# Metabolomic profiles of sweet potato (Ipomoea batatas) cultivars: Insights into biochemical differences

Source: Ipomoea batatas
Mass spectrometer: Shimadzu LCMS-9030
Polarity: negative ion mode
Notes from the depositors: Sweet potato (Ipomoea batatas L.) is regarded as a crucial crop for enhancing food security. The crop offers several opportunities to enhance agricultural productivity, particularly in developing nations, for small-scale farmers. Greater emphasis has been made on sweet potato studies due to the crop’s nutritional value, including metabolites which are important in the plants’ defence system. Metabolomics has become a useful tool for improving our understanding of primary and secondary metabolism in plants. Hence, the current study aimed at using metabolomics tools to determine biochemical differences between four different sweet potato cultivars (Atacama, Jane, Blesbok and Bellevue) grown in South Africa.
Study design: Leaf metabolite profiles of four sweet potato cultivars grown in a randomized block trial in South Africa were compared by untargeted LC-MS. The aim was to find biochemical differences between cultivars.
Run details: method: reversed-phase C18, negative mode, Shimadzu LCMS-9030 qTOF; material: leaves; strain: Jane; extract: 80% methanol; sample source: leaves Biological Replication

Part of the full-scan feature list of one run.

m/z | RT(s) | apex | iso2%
522.2756 | 415 | 1.6e3 | -
593.4174 | 415 | 3.4e3 | -
506.3081 | 415 | 3.6e3 | -
577.7929 | 415 | 3.0e3 | -
279.1638 | 415 | 2.7e3 | -
564.4550 | 415 | 1.5e3 | -
567.3399 | 415 | 1.1e3 | -
577.9690 | 415 | 2.3e3 | -
577.5899 | 415 | 1.9e3 | -
552.3027 | 415 | 1.4e3 | -
476.3923 | 415 | 1.3e3 | -
593.3927 | 415 | 1.3e3 | -
993.5981 | 416 | 1.9e3 | -
565.4633 | 416 | 1.2e3 | -
865.3944 | 416 | 1.7e3 | -
593.4432 | 416 | 1.6e3 | -
279.2333 | 416 | 1.1e3 | -
474.3811 | 416 | 1.8e3 | -
578.1830 | 416 | 1.7e3 | -
605.2316 | 416 | 1.4e3 | -
577.5366 | 416 | 1.4e3 | -
577.7764 | 416 | 1.2e3 | -
578.0757 | 416 | 3.4e3 | -
564.4852 | 416 | 2.7e3 | -
573.2453 | 416 | 1.2e3 | -
594.3879 | 416 | 1.2e3 | -
577.6470 | 416 | 1.2e3 | -
432.3482 | 416 | 1.0e3 | -
577.7111 | 416 | 1.8e3 | -
579.1886 | 416 | 1.1e3 | -
577.8477 | 417 | 2.1e3 | -
906.4923 | 417 | 1.6e3 | -
908.5062 | 417 | 1.4e3 | -
638.2669 | 417 | 1.2e3 | -
577.9033 | 417 | 1.8e3 | -
577.5971 | 417 | 1.2e3 | -
507.2637 | 417 | 1.2e3 | -
578.1315 | 417 | 2.7e3 | -
577.9855 | 417 | 1.5e3 | -
578.9608 | 417 | 1.4e3 | -
432.3319 | 417 | 1.3e3 | -
594.4192 | 417 | 1.4e3 | -
432.3181 | 418 | 1.1e3 | -
621.2380 | 418 | 1.5e3 | -
578.4164 | 418 | 3.6e3 | -
593.4429 | 418 | 1.2e3 | -
431.4692 | 418 | 1.2e3 | -
565.4943 | 418 | 1.0e3 | -
578.1244 | 418 | 2.8e3 | -
863.4519 | 418 | 1.7e3 | -
577.1873 | 419 | 3.4e3 | -
529.1980 | 419 | 1.2e3 | -
594.4321 | 419 | 1.2e3 | -
578.2017 | 419 | 2.0e3 | -
543.1466 | 419 | 2.6e3 | -
500.2726 | 419 | 2.0e3 | -
432.3545 | 419 | 1.1e3 | -
431.4388 | 419 | 9.7e2 | -
578.3782 | 419 | 9.4e2 | -
577.1215 | 420 | 3.7e3 | -
875.4502 | 420 | 1.4e3 | -
577.1341 | 420 | 1.9e3 | -
593.4080 | 420 | 1.9e3 | -
500.2123 | 420 | 1.9e3 | -
578.0759 | 420 | 9.9e2 | -
572.2976 | 420 | 1.1e3 | -
849.3725 | 421 | 1.4e3 | -
567.1961 | 421 | 1.3e3 | -
511.2088 | 421 | 2.4e3 | -
384.2760 | 421 | 1.5e3 | -
864.4561 | 421 | 1.0e3 | -
434.2316 | 421 | 1.0e3 | -
431.9063 | 421 | 9.6e2 | -
725.3985 | 421 | 2.9e3 | -
515.2000 | 421 | 2.4e3 | -
519.2735 | 421 | 1.6e3 | -
431.6969 | 421 | 1.0e3 | -
431.3465 | 421 | 3.0e3 | -
885.3699 | 422 | 1.3e3 | -
593.4132 | 422 | 2.4e3 | -
432.3317 | 422 | 1.3e3 | -
726.4015 | 422 | 1.2e3 | -
565.4617 | 423 | 1.4e3 | -
962.5549 | 423 | 1.8e3 | -
869.3754 | 423 | 1.6e3 | -
637.2644 | 424 | 3.3e3 | -
419.2212 | 424 | 2.9e3 | -
556.3010 | 424 | 2.4e3 | -
565.4387 | 424 | 1.1e3 | -
531.3182 | 424 | 2.6e3 | -
760.5329 | 424 | 9.9e2 | -
766.5260 | 425 | 2.4e3 | -
622.2907 | 425 | 1.1e3 | -
616.3025 | 425 | 2.7e3 | -
700.3068 | 425 | 1.1e3 | -
354.2040 | 425 | 1.0e3 | -
764.5285 | 425 | 2.7e3 | -
963.5582 | 425 | 1.0e3 | -
762.5304 | 425 | 2.3e3 | -
702.3592 | 425 | 1.4e3 | -
638.2659 | 425 | 1.2e3 | -
478.2940 | 425 | 1.3e3 | -
555.3065 | 426 | 2.0e3 | -
651.2806 | 426 | 1.8e3 | -
431.3314 | 426 | 1.2e3 | -
701.3558 | 426 | 3.7e3 | -
830.5033 | 426 | 1.3e3 | -
664.2578 | 426 | 9.7e2 | -
443.3587 | 427 | 1.1e3 | -
565.4733 | 427 | 1.4e3 | -
538.3324 | 428 | 1.8e3 | -
275.1688 | 428 | 9.6e2 | -
596.4054 | 428 | 1.7e3 | -
595.5284 | 428 | 1.2e3 | -
596.4517 | 428 | 1.6e3 | -
596.4168 | 429 | 2.4e3 | -
580.4255 | 429 | 2.3e3 | -
375.1855 | 429 | 1.8e3 | -
595.5813 | 429 | 1.5e3 | -
443.3455 | 429 | 1.5e3 | -
597.1061 | 429 | 9.8e2 | -
563.3445 | 429 | 2.4e3 | -
597.4546 | 429 | 1.6e3 | -
595.5428 | 429 | 1.6e3 | -
397.2274 | 430 | 2.6e3 | -
540.3320 | 430 | 2.3e3 | -
596.0221 | 430 | 1.6e3 | -
749.2223 | 430 | 1.1e3 | -
596.8668 | 430 | 1.3e3 | -
597.0678 | 430 | 1.2e3 | -
597.4669 | 430 | 1.1e3 | -
596.2166 | 430 | 2.4e3 | -
596.1025 | 430 | 1.6e3 | -
596.0601 | 430 | 1.6e3 | -
595.6490 | 430 | 1.0e3 | -
695.2157 | 430 | 3.3e3 | -
596.9807 | 430 | 1.6e3 | -
597.1398 | 430 | 1.3e3 | -
595.7024 | 430 | 1.1e3 | -
582.2895 | 431 | 2.3e3 | -
313.1679 | 431 | 1.8e3 | -
595.9715 | 431 | 1.7e3 | -
597.1012 | 431 | 1.2e3 | -
595.8184 | 431 | 2.9e3 | -
595.5568 | 431 | 2.4e3 | -
596.6233 | 431 | 1.0e3 | -
596.9482 | 431 | 2.1e3 | -
595.9998 | 431 | 1.9e3 | -
596.4355 | 431 | 3.2e3 | -
596.5413 | 431 | 1.4e3 | -
596.2422 | 431 | 1.2e3 | -
580.3965 | 431 | 1.0e3 | -
596.0781 | 432 | 2.6e3 | -
595.8721 | 432 | 2.4e3 | -
595.7163 | 432 | 1.4e3 | -
595.8285 | 432 | 2.0e3 | -
597.4648 | 432 | 1.1e3 | -
799.2523 | 432 | 1.1e3 | -
463.2475 | 432 | 2.6e3 | -
596.5202 | 432 | 1.8e3 | -
595.8451 | 432 | 1.5e3 | -
596.8339 | 432 | 1.4e3 | -
596.1542 | 433 | 2.2e3 | -
596.9159 | 433 | 1.8e3 | -
595.8976 | 433 | 1.3e3 | -
665.2823 | 433 | 1.3e3 | -
722.2859 | 433 | 1.1e3 | -
596.4485 | 433 | 3.6e3 | -
579.1839 | 433 | 2.1e3 | -
637.2365 | 433 | 1.4e3 | -
597.0363 | 433 | 1.7e3 | -
697.2168 | 433 | 1.3e3 | -
596.8041 | 433 | 1.2e3 | -
596.8968 | 433 | 1.1e3 | -
596.1955 | 433 | 2.3e3 | -
596.4127 | 433 | 2.2e3 | -
653.2491 | 433 | 1.5e3 | -
506.3259 | 434 | 2.9e3 | -
271.2281 | 434 | 2.8e3 | -
597.4104 | 434 | 1.4e3 | -
595.7467 | 434 | 9.9e2 | -
595.1854 | 434 | 2.5e3 | -
595.8044 | 434 | 1.8e3 | -
595.9984 | 434 | 1.1e3 | -
735.2088 | 434 | 1.5e3 | -
596.1317 | 434 | 1.1e3 | -
457.3725 | 434 | 1.0e3 | -
595.6804 | 434 | 1.5e3 | -
579.1559 | 435 | 2.3e3 | -
595.9450 | 435 | 1.4e3 | -
596.2050 | 435 | 1.6e3 | -
731.2653 | 435 | 2.5e3 | -
715.2535 | 435 | 2.0e3 | -
597.0034 | 435 | 1.4e3 | -
580.4141 | 435 | 1.1e3 | -
507.3298 | 435 | 9.7e2 | -
805.2059 | 436 | 1.7e3 | -
595.1323 | 436 | 1.6e3 | -
596.2209 | 436 | 1.4e3 | -
595.5728 | 436 | 1.7e3 | -
579.4303 | 436 | 3.0e3 | -
595.6214 | 436 | 1.1e3 | -
144.9232 | 436 | 2.3e3 | -
132.9231 | 436 | 1.7e3 | -
659.3655 | 436 | 1.3e3 | -
579.1401 | 436 | 1.3e3 | -
657.3683 | 437 | 3.1e3 | -
112.9852 | 437 | 1.8e3 | -
579.4443 | 437 | 1.5e3 | -
507.2357 | 437 | 1.1e3 | -
567.2862 | 437 | 1.0e3 | -
561.1245 | 437 | 1.0e3 | -
951.4793 | 437 | 2.3e3 | 45
719.2589 | 437 | 2.0e3 | -
406.1462 | 437 | 1.9e3 | -
375.1487 | 437 | 1.7e3 | -
811.4987 | 437 | 1.3e3 | -
534.2928 | 437 | 1.2e3 | -
248.9607 | 437 | 1.2e3 | -
316.9486 | 437 | 1.0e3 | -
809.4996 | 437 | 2.5e3 | -
425.2707 | 437 | 1.8e3 | -
493.1361 | 437 | 1.7e3 | -
477.4732 | 437 | 9.9e2 | -
464.1515 | 437 | 2.9e3 | -
535.3864 | 437 | 1.8e3 | -
612.2545 | 437 | 1.5e3 | -
445.3633 | 437 | 3.3e3 | -
533.2896 | 437 | 3.3e3 | -
475.2635 | 437 | 2.2e3 | -
434.1891 | 437 | 1.7e3 | -
696.3711 | 437 | 1.6e3 | -
658.3715 | 437 | 1.2e3 | -
477.5030 | 437 | 1.0e3 | -
477.1748 | 438 | 1.7e3 | -
323.1900 | 438 | 1.6e3 | -
810.5035 | 438 | 1.2e3 | -
445.3873 | 438 | 3.7e3 | -
279.1654 | 438 | 1.6e3 | -
117.9281 | 438 | 1.4e3 | -
476.6521 | 438 | 1.4e3 | -
395.2208 | 438 | 1.3e3 | -
476.6262 | 438 | 1.2e3 | -
433.4699 | 438 | 1.1e3 | -
569.2119 | 438 | 2.0e3 | -
481.3619 | 438 | 1.6e3 | -
477.9345 | 438 | 1.3e3 | -
477.5302 | 438 | 1.3e3 | -
433.4588 | 438 | 1.3e3 | -
534.2375 | 438 | 1.2e3 | -
339.2004 | 438 | 1.1e3 | -
479.1871 | 438 | 1.1e3 | -
433.6712 | 438 | 1.0e3 | -
477.6339 | 438 | 1.0e3 | -
476.7290 | 438 | 1.8e3 | -
476.5703 | 438 | 1.8e3 | -
477.1551 | 438 | 1.7e3 | -
477.8394 | 438 | 1.6e3 | -
477.6082 | 438 | 1.5e3 | -
477.7913 | 438 | 1.4e3 | -
478.3749 | 438 | 1.3e3 | -
433.7188 | 438 | 1.2e3 | -
476.5401 | 438 | 1.1e3 | -
476.9154 | 438 | 1.1e3 | -
476.7795 | 439 | 3.0e3 | -
477.7355 | 439 | 2.3e3 | -
581.2133 | 439 | 2.2e3 | -
867.4814 | 439 | 1.9e3 | -
434.3651 | 439 | 1.9e3 | -
476.8842 | 439 | 1.6e3 | -
485.2786 | 439 | 1.6e3 | -
579.4067 | 439 | 1.3e3 | -
567.3511 | 439 | 2.1e3 | -
502.2276 | 439 | 1.8e3 | -
597.1778 | 439 | 1.4e3 | -
434.3354 | 439 | 1.3e3 | -
434.6798 | 439 | 1.2e3 | -
476.6623 | 439 | 1.1e3 | -
889.4658 | 439 | 9.6e2 | -
910.5242 | 439 | 3.4e3 | -
476.5102 | 439 | 2.0e3 | -
476.6419 | 439 | 1.5e3 | -
477.8149 | 439 | 1.4e3 | -
476.9600 | 439 | 2.7e3 | -
476.8224 | 439 | 2.3e3 | -
503.1960 | 439 | 2.0e3 | -
954.5739 | 439 | 1.5e3 | -
447.7836 | 439 | 9.4e2 | -
445.9239 | 440 | 3.4e3 | -
515.2298 | 440 | 1.5e3 | -
574.2105 | 440 | 1.5e3 | -
575.2052 | 440 | 1.1e3 | -
944.5057 | 440 | 3.8e3 | -
595.1766 | 440 | 2.5e3 | -
447.1457 | 440 | 2.1e3 | -
482.4066 | 440 | 1.4e3 | -
476.9164 | 440 | 1.4e3 | -
407.3346 | 440 | 1.3e3 | -
806.3856 | 440 | 1.0e3 | -
445.9474 | 440 | 3.2e3 | -
481.8939 | 440 | 1.9e3 | -
447.6935 | 440 | 1.7e3 | -
477.7639 | 440 | 1.5e3 | -
482.1942 | 440 | 1.3e3 | -
476.7563 | 440 | 1.3e3 | -
448.0463 | 440 | 1.1e3 | -
477.9933 | 440 | 9.6e2 | -
445.6538 | 440 | 3.8e3 | -
446.3461 | 440 | 3.3e3 | -
446.4946 | 440 | 2.8e3 | -
953.5673 | 440 | 1.8e3 | -
607.1994 | 440 | 1.8e3 | -
477.0023 | 440 | 1.8e3 | -
923.5259 | 440 | 1.7e3 | -
446.8953 | 440 | 1.7e3 | -
447.7249 | 440 | 1.6e3 | -
961.3658 | 440 | 1.5e3 | -
477.2127 | 440 | 1.5e3 | -
477.6888 | 440 | 1.3e3 | -
477.8989 | 440 | 1.1e3 | -
516.1595 | 440 | 9.4e2 | -
595.4192 | 441 | 3.3e3 | -
446.5219 | 441 | 2.9e3 | -
579.1953 | 441 | 2.4e3 | -
446.1273 | 441 | 2.3e3 | -
477.1792 | 441 | 1.9e3 | -
447.6691 | 441 | 1.5e3 | -
482.7499 | 441 | 1.5e3 | -
448.0812 | 441 | 1.1e3 | -
448.0135 | 441 | 9.9e2 | -
481.4626 | 441 | 9.5e2 | -
446.3738 | 441 | 3.8e3 | -
446.7460 | 441 | 3.2e3 | -
481.9638 | 441 | 2.2e3 | -
559.2021 | 441 | 1.9e3 | -
447.0996 | 441 | 1.9e3 | -
586.1635 | 441 | 1.9e3 | -
595.4118 | 441 | 1.8e3 | -
477.1279 | 441 | 1.7e3 | -
450.2685 | 441 | 1.5e3 | -
447.1228 | 441 | 1.5e3 | -
481.8072 | 441 | 1.3e3 | -
482.3533 | 441 | 1.0e3 | -
446.3941 | 441 | 3.3e3 | -
445.8819 | 441 | 3.2e3 | -
446.7218 | 441 | 3.2e3 | -
446.0983 | 441 | 3.1e3 | -
446.6266 | 441 | 2.8e3 | -
445.6039 | 441 | 2.8e3 | -
446.0006 | 441 | 2.6e3 | -
446.3217 | 441 | 2.5e3 | -
544.1661 | 441 | 2.1e3 | -
447.0353 | 441 | 1.9e3 | -
585.1553 | 441 | 1.6e3 | -
476.8007 | 441 | 9.8e2 | -
482.6197 | 441 | 9.5e2 | -
446.0225 | 441 | 3.7e3 | -
445.9008 | 441 | 3.2e3 | -
446.8371 | 441 | 2.5e3 | -
445.6209 | 441 | 2.2e3 | -
476.3840 | 441 | 1.9e3 | -
447.6098 | 441 | 1.8e3 | -
476.7803 | 441 | 1.3e3 | -
974.4049 | 441 | 1.1e3 | -
447.7573 | 441 | 1.1e3 | -
445.8367 | 442 | 3.3e3 | -
482.3811 | 442 | 2.8e3 | -
446.5469 | 442 | 2.2e3 | -
945.5092 | 442 | 1.8e3 | -
481.6045 | 442 | 1.5e3 | -
507.1466 | 442 | 1.5e3 | -
549.1622 | 442 | 1.2e3 | -
841.4654 | 442 | 1.1e3 | -
446.6473 | 442 | 3.0e3 | -
901.4642 | 442 | 2.7e3 | -
446.4225 | 442 | 2.6e3 | -
881.4879 | 442 | 2.3e3 | -
482.3706 | 442 | 1.8e3 | -
447.5441 | 442 | 1.7e3 | -
534.1647 | 442 | 1.6e3 | -
574.2105 | 442 | 1.5e3 | -
564.1810 | 442 | 1.5e3 | -
476.9239 | 442 | 1.4e3 | -
567.1374 | 442 | 1.2e3 | -
587.1663 | 442 | 1.2e3 | -
482.5658 | 442 | 1.1e3 | -
446.6726 | 442 | 3.8e3 | -
446.8036 | 442 | 2.7e3 | -
477.3900 | 442 | 2.2e3 | -
446.8673 | 442 | 1.8e3 | -
447.6395 | 442 | 1.8e3 | -
565.1922 | 442 | 1.6e3 | -
482.8293 | 442 | 1.4e3 | -
981.4513 | 442 | 1.0e3 | -
278.1581 | 442 | 3.4e3 | -
922.5240 | 442 | 2.7e3 | -
476.1578 | 442 | 2.5e3 | -
565.1387 | 442 | 2.3e3 | -
482.0918 | 442 | 1.8e3 | -
446.4686 | 442 | 1.6e3 | -
